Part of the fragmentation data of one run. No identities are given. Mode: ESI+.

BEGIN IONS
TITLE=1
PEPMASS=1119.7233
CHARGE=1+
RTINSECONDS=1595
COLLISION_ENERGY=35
961.454 100
957.339 77
793.127 62
691.633 30
1073.605 27
1101.312 26
689.090 21
777.634 20
1092.010 19
834.630 17
END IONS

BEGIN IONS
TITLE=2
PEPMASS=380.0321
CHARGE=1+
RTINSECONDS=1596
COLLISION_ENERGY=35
311.970 100
END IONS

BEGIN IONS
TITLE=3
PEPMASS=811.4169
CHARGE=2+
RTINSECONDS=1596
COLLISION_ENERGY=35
736.968 100
680.256 42
788.557 16
680.982 14
666.384 13
1165.542 11
722.844 10
1222.527 8
1164.530 8
1066.536 6
END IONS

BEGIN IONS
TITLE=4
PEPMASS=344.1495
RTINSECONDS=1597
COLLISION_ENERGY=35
177.077 100
145.042 7
END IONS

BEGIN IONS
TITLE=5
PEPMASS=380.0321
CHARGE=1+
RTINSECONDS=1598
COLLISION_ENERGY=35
311.926 100
END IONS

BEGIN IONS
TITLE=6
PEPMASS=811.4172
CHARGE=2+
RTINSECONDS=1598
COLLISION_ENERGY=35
736.764 100
680.217 66
737.500 40
788.619 30
681.026 25
1165.517 22
666.228 17
722.809 14
793.628 14
1066.501 12
END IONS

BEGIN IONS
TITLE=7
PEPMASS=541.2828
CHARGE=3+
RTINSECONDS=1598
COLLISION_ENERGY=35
736.546 100
491.355 11
509.693 8
525.669 7
680.086 4
497.817 3
END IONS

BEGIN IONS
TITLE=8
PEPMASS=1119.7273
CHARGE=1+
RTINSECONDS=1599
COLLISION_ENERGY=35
460.727 100
867.172 85
939.201 75
1083.438 75
1073.264 65
500.507 46
1057.151 41
957.440 37
775.974 18
END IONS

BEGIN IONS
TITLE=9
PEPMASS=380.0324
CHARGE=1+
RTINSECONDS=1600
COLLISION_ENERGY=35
311.926 100
END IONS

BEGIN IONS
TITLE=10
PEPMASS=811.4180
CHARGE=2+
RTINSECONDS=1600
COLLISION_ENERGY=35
736.799 100
680.279 60
737.493 39
1165.536 23
788.735 19
722.799 12
1164.552 12
681.048 12
666.206 9
1066.445 8
END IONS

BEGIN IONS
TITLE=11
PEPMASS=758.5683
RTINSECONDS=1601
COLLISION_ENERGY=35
553.420 100
740.421 58
329.918 56
429.126 50
266.992 49
712.138 42
430.321 41
713.066 37
502.557 37
676.783 32
END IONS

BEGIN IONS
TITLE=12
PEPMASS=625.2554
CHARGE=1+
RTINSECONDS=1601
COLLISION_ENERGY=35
488.141 100
607.239 11
413.331 5
460.245 5
END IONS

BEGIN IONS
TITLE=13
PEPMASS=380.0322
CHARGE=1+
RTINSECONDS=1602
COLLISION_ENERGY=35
311.931 100
END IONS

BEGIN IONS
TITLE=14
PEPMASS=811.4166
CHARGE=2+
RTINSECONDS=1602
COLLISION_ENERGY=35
736.933 100
680.408 45
722.938 15
1165.512 13
788.378 13
666.232 10
1164.560 7
789.074 6
1222.591 6
794.186 5
END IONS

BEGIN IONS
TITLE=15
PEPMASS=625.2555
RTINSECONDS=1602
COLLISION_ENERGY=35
488.098 100
607.266 10
413.333 7
460.199 4
END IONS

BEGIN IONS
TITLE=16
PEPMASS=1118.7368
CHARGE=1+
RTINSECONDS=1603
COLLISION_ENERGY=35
631.398 100
918.233 96
683.476 73
681.397 48
682.387 47
1100.432 43
730.457 21
791.357 18
END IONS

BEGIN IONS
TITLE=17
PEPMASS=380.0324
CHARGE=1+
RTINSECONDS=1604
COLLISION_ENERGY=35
311.878 100
END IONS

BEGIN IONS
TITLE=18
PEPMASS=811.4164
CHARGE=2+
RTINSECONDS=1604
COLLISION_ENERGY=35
736.764 100
680.578 56
737.478 30
1165.555 20
679.908 19
788.253 17
722.704 13
1164.483 9
666.547 9
1222.575 8
END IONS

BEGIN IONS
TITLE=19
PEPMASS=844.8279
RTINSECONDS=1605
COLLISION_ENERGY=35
829.929 100
554.420 69
687.167 59
835.566 59
653.277 57
472.967 48
535.410 46
691.047 46
825.957 45
798.375 40
END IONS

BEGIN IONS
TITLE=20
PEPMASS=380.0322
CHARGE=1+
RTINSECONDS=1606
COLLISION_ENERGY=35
311.970 100
END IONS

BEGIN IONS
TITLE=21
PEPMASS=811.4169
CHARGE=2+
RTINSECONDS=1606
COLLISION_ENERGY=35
736.927 100
680.326 51
722.950 16
1165.503 14
788.230 11
666.210 10
793.617 8
1164.482 8
788.928 7
1166.523 7
END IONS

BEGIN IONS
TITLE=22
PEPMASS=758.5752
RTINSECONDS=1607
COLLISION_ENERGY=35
330.245 100
676.961 64
740.016 38
501.467 35
502.446 32
714.517 29
272.147 25
691.044 24
586.025 21
573.338 20
END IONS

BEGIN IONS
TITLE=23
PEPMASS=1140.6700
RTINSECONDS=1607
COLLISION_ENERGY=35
1082.631 100
1122.560 49
1082.006 42
1121.861 8
1011.592 4
1112.537 4
1083.622 4
1054.581 4
END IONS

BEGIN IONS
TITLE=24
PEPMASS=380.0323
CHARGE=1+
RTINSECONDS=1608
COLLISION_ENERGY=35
311.960 100
END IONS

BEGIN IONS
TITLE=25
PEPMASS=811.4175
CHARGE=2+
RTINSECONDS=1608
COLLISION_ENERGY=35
736.969 100
680.387 46
788.504 18
1165.562 15
722.867 12
666.499 12
793.586 9
1164.631 9
1222.534 5
1066.443 5
END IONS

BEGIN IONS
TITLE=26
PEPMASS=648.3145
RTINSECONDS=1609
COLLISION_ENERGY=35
501.240 100
483.198 21
612.209 17
630.288 8
573.374 6
END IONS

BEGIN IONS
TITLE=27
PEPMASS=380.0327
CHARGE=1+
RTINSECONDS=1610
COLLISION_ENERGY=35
311.893 100
END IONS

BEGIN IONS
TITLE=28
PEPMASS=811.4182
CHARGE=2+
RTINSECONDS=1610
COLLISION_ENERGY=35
736.954 100
680.225 36
788.533 17
1165.488 13
723.002 12
681.008 11
793.702 10
666.440 8
1164.409 7
727.839 5
END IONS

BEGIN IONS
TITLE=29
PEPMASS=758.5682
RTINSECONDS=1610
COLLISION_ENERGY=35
596.452 100
553.396 64
330.205 60
702.284 56
728.761 53
536.950 48
281.104 41
740.278 39
506.332 39
582.413 36
END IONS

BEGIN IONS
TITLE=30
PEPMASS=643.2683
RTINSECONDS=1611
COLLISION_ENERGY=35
462.249 100
625.348 20
338.138 7
488.193 6
325.253 6
201.159 5
312.146 4
END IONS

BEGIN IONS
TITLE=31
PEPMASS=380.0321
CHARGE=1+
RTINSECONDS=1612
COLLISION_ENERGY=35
311.958 100
END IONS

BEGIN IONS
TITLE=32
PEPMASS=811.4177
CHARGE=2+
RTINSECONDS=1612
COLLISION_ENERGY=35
736.931 100
680.251 35
788.446 20
1165.601 15
722.832 13
666.236 12
681.002 12
793.566 8
1222.521 7
728.112 6
END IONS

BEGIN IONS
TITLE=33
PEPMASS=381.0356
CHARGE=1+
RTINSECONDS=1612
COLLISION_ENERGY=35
312.939 100
311.973 33
END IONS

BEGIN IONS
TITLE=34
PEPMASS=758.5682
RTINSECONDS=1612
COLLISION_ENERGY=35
740.541 100
739.849 57
496.531 52
502.385 42
330.109 42
474.268 36
478.366 35
634.527 35
720.652 32
654.183 24
END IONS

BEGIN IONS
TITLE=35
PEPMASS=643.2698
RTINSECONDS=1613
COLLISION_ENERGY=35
462.197 100
625.292 21
338.129 8
488.245 6
325.158 5
201.136 4
END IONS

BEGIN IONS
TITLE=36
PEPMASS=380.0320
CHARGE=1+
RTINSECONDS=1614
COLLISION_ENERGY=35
311.933 100
END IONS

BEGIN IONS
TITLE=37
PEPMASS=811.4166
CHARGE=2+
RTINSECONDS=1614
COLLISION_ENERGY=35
736.753 100
680.200 50
737.467 30
788.560 24
1165.553 18
666.357 14
681.001 13
722.875 13
793.647 11
1164.581 8
END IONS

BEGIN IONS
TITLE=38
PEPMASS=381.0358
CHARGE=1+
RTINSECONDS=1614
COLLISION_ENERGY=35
312.984 100
311.952 30
END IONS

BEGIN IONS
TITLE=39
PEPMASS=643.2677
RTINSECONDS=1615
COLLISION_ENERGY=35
462.185 100
625.175 23
338.193 8
325.167 6
201.087 6
488.145 5
312.216 4
END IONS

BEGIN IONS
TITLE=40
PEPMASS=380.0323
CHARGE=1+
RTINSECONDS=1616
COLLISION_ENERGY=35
311.935 100
END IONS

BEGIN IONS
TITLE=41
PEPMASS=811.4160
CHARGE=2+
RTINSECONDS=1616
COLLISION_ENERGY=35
736.927 100
680.394 49
788.360 15
1165.527 12
793.731 10
666.208 10
722.749 9
788.985 8
1066.452 7
1164.591 7
END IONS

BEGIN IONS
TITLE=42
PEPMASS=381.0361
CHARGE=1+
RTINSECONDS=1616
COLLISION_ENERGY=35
312.993 100
311.989 31
END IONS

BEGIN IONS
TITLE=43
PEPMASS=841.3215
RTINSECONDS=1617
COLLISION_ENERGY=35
809.201 100
684.082 58
652.172 36
626.137 28
791.198 11
669.987 10
805.271 6
647.166 5
765.206 5
822.931 5
END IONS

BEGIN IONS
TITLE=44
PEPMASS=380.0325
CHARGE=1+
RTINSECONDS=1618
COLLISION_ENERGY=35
311.971 100
END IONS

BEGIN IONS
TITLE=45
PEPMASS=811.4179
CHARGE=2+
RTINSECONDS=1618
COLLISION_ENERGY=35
736.792 100
680.569 54
737.459 31
788.423 26
1165.541 15
723.000 15
666.456 14
679.900 12
793.584 12
1164.684 10
END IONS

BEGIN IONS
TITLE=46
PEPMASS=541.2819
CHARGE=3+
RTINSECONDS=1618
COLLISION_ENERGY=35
736.513 100
491.358 13
509.694 8
525.692 7
679.962 5
END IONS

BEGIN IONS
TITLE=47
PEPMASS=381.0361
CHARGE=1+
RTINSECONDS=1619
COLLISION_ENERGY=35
313.091 100
311.996 32
END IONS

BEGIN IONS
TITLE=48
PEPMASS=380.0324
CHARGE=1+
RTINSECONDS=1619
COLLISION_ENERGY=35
311.963 100
END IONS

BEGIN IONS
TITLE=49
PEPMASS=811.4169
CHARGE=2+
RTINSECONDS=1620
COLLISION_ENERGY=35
737.116 100
680.399 64
736.515 42
788.555 25
1165.544 21
793.716 14
722.871 12
666.528 10
1164.639 9
1066.425 9
END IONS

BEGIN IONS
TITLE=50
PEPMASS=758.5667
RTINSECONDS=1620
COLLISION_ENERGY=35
502.426 100
740.137 53
692.024 45
281.133 44
264.823 26
637.308 23
496.430 23
709.581 22
652.428 20
330.202 19
END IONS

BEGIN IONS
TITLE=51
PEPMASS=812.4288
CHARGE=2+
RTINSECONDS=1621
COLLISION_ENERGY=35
737.958 100
681.257 59
737.062 47
680.248 21
789.301 20
723.838 15
1166.647 13
1167.537 12
667.401 10
1165.541 10
END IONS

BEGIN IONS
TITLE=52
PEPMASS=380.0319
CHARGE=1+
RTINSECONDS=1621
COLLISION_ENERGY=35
311.988 100
END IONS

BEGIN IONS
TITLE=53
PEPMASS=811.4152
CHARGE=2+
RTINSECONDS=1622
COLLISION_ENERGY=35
736.897 100
680.471 38
788.503 19
1165.496 12
722.742 10
666.590 9
679.808 7
793.717 7
1164.541 7
1066.476 7
END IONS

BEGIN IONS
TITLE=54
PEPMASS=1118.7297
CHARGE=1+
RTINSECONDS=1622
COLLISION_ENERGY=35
1100.841 100
661.034 83
776.594 70
947.345 61
598.450 60
1090.420 47
714.454 46
956.317 29
957.499 20
END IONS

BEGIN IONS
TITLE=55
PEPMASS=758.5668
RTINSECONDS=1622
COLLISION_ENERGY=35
280.983 100
502.569 91
740.012 87
596.147 85
330.299 60
679.736 59
667.525 36
496.573 28
699.864 27
582.337 27
END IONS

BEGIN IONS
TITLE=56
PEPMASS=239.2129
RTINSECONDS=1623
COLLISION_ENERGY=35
133.040 100
221.145 99
195.171 52
211.058 51
204.085 42
203.088 39
206.185 37
194.081 37
219.064 37
193.111 29
END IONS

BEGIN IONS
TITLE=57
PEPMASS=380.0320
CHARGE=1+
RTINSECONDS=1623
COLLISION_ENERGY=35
311.931 100
END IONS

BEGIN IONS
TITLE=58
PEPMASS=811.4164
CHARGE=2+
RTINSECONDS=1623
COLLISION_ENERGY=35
737.113 100
680.521 47
788.548 21
1165.510 16
722.941 14
736.321 13
679.760 11
793.648 10
666.184 9
1066.441 8
END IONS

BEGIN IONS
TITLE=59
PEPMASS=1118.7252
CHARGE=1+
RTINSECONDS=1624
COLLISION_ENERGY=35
834.494 100
1100.547 89
836.295 80
679.330 65
776.198 51
956.160 23
END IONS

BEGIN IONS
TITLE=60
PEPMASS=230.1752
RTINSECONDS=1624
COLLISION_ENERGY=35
212.187 100
END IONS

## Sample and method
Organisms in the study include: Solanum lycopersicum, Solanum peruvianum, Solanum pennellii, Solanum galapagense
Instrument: LTQ-FT (Thermo Fisher Scientific)
Sample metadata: cultivar: LA3858; tissue: fruit; organism: Solanum peruvianum
Dataset: Comparison of fruit metabolites among tomato varieties 2
Accession: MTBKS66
